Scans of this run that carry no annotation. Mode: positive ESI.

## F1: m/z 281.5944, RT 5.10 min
89.0504 1.00 / 77.0303 0.58 / 91.0447 0.55 / 70.0576 0.55 / 62.9220 0.53 / 67.0469 0.47 / 81.0608 0.45 / 69.0630 0.45 / 71.0778 0.43 / 87.0346 0.42 / 79.0458 0.36 / 95.0755 0.31 / 73.0204 0.28 / 71.0412 0.27 / 88.0660 0.24 / 269.1081 0.23 / 107.0739 0.22 / 97.0553 0.20 / 105.0590 0.20 / 93.0601 0.19 / 133.0724 0.18 / 83.0762 0.17

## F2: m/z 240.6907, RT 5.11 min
89.0589 1.00 / 77.0380 0.59 / 67.0535 0.49 / 62.9282 0.47 / 70.0647 0.41 / 91.0531 0.40 / 69.0687 0.37 / 93.0687 0.33 / 71.0848 0.33 / 95.0847 0.31 / 79.0533 0.31 / 73.0280 0.29 / 87.0432 0.27 / 81.0691 0.27 / 71.0484 0.23 / 113.0581 0.21 / 85.1002 0.21 / 105.0690 0.20 / 107.0838 0.19 / 88.0746 0.19 / 133.0851 0.18 / 64.9267 0.14

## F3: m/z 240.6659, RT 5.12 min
89.0499 1.00 / 77.0301 0.69 / 70.0577 0.46 / 62.9218 0.43 / 67.0466 0.42 / 69.0627 0.39 / 71.0780 0.38 / 95.0751 0.37 / 81.0610 0.37 / 91.0446 0.32 / 87.0343 0.32 / 79.0455 0.26 / 73.0201 0.25 / 65.0312 0.22 / 71.0412 0.21 / 64.9200 0.19 / 93.0591 0.17 / 83.0759 0.16 / 133.0724 0.16 / 73.0571 0.16 / 90.9666 0.15 / 105.0579 0.15

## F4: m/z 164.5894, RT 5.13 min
89.0587 1.00 / 77.0381 0.66 / 70.0646 0.47 / 67.0535 0.44 / 91.0534 0.40 / 62.9284 0.40 / 71.0854 0.38 / 69.0694 0.34 / 81.0689 0.29 / 79.0535 0.29 / 71.0483 0.28 / 95.0847 0.26 / 83.0846 0.25 / 64.9264 0.23 / 133.0856 0.23 / 73.0272 0.20 / 88.0746 0.20 / 105.0323 0.20 / 87.0433 0.20 / 93.0684 0.19 / 105.0686 0.18 / 113.0590 0.18

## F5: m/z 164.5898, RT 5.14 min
89.0590 1.00 / 77.0378 0.54 / 67.0534 0.53 / 70.0647 0.47 / 71.0850 0.45 / 69.0694 0.44 / 91.0535 0.43 / 62.9283 0.42 / 79.0538 0.35 / 81.0690 0.30 / 87.0435 0.26 / 93.0680 0.24 / 95.0847 0.20 / 133.0847 0.20 / 113.0591 0.19 / 105.0689 0.19 / 73.0276 0.19 / 88.0745 0.19 / 71.0481 0.19 / 83.0843 0.17 / 85.1003 0.17 / 64.9266 0.17

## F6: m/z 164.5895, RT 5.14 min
89.0592 1.00 / 77.0380 0.67 / 67.0538 0.42 / 71.0850 0.36 / 62.9286 0.35 / 70.0646 0.34 / 81.0688 0.34 / 91.0526 0.29 / 69.0693 0.27 / 93.0688 0.24 / 113.0583 0.22 / 79.0531 0.21 / 95.0847 0.21 / 133.0854 0.19 / 71.0486 0.18 / 73.0271 0.18 / 83.0844 0.16 / 87.0437 0.16 / 64.9263 0.15 / 88.0748 0.15 / 85.1002 0.15 / 73.0642 0.12

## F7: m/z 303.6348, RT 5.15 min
89.0589 1.00 / 77.0381 0.68 / 62.9284 0.49 / 81.0688 0.47 / 67.0531 0.41 / 70.0641 0.40 / 69.0694 0.34 / 79.0535 0.32 / 91.0532 0.32 / 73.0277 0.30 / 88.0748 0.30 / 71.0846 0.27 / 87.0432 0.26 / 64.9267 0.22 / 95.0837 0.22 / 83.0853 0.21 / 133.0852 0.21 / 71.0480 0.20 / 105.0324 0.19 / 65.0377 0.19 / 93.0686 0.18 / 109.1000 0.15

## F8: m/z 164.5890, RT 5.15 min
89.0591 1.00 / 77.0379 0.61 / 62.9283 0.41 / 71.0850 0.41 / 67.0539 0.38 / 70.0646 0.32 / 81.0684 0.31 / 91.0534 0.31 / 69.0691 0.29 / 79.0535 0.28 / 87.0431 0.27 / 73.0275 0.23 / 88.0747 0.23 / 105.0327 0.23 / 71.0485 0.22 / 95.0843 0.22 / 133.0868 0.21 / 93.0683 0.21 / 109.0995 0.20 / 83.0848 0.20 / 85.1006 0.20 / 65.0382 0.19

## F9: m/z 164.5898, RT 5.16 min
89.0589 1.00 / 77.0379 0.56 / 67.0534 0.42 / 70.0644 0.40 / 62.9283 0.39 / 69.0690 0.35 / 87.0428 0.34 / 81.0690 0.32 / 91.0535 0.32 / 71.0853 0.31 / 79.0532 0.26 / 95.0845 0.25 / 73.0276 0.24 / 88.0752 0.23 / 105.0688 0.23 / 133.0854 0.22 / 109.0995 0.20 / 93.0691 0.19 / 71.0485 0.17 / 65.0373 0.15 / 64.9262 0.15 / 83.0853 0.12

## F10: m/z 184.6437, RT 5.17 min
89.0508 1.00 / 67.0477 0.55 / 70.0582 0.46 / 77.0308 0.46 / 81.0618 0.44 / 91.0452 0.44 / 62.9229 0.39 / 71.0786 0.38 / 69.0633 0.35 / 95.0758 0.34 / 87.0353 0.29 / 79.0464 0.29 / 105.0585 0.26 / 64.9210 0.25 / 71.0421 0.22 / 83.0777 0.22 / 88.0671 0.21 / 123.0681 0.18 / 133.0746 0.18 / 65.0319 0.16 / 73.0213 0.16 / 93.0602 0.16

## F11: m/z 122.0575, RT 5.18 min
89.0592 1.00 / 77.0373 0.61 / 70.0648 0.56 / 67.0536 0.46 / 62.9282 0.45 / 81.0694 0.44 / 91.0534 0.39 / 79.0531 0.36 / 69.0690 0.36 / 71.0847 0.30 / 87.0431 0.28 / 95.0843 0.27 / 88.0747 0.26 / 71.0483 0.26 / 73.0276 0.23 / 93.0685 0.20 / 105.0697 0.19 / 119.0836 0.18 / 107.0841 0.18 / 65.0383 0.16 / 83.0845 0.16 / 109.0995 0.16

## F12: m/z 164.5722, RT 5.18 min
89.0507 1.00 / 70.0579 0.46 / 62.9225 0.46 / 77.0313 0.43 / 67.0474 0.40 / 81.0614 0.39 / 69.0631 0.38 / 71.0781 0.34 / 91.0454 0.32 / 95.0756 0.29 / 79.0466 0.27 / 87.0352 0.25 / 83.0775 0.24 / 107.0741 0.20 / 133.0724 0.20 / 105.0583 0.20 / 113.0487 0.18 / 88.0668 0.18 / 73.0217 0.17 / 71.0420 0.17 / 109.0897 0.17 / 65.0321 0.16

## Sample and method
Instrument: 6540 Q-TOF LC/MS
Study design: Each run is a single purified toxin, so there are no biological comparison groups.
Preparation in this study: Purified toxin standards analysed by reverse-phase LC-MS/MS on an Agilent 6540 Q-TOF.
Run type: standard
Project: MetaboLights MTBLS599 - GNPS Marine toxins spectral database for dereplication purpose
Keywords: GNPS Metabolomics MetaboLights
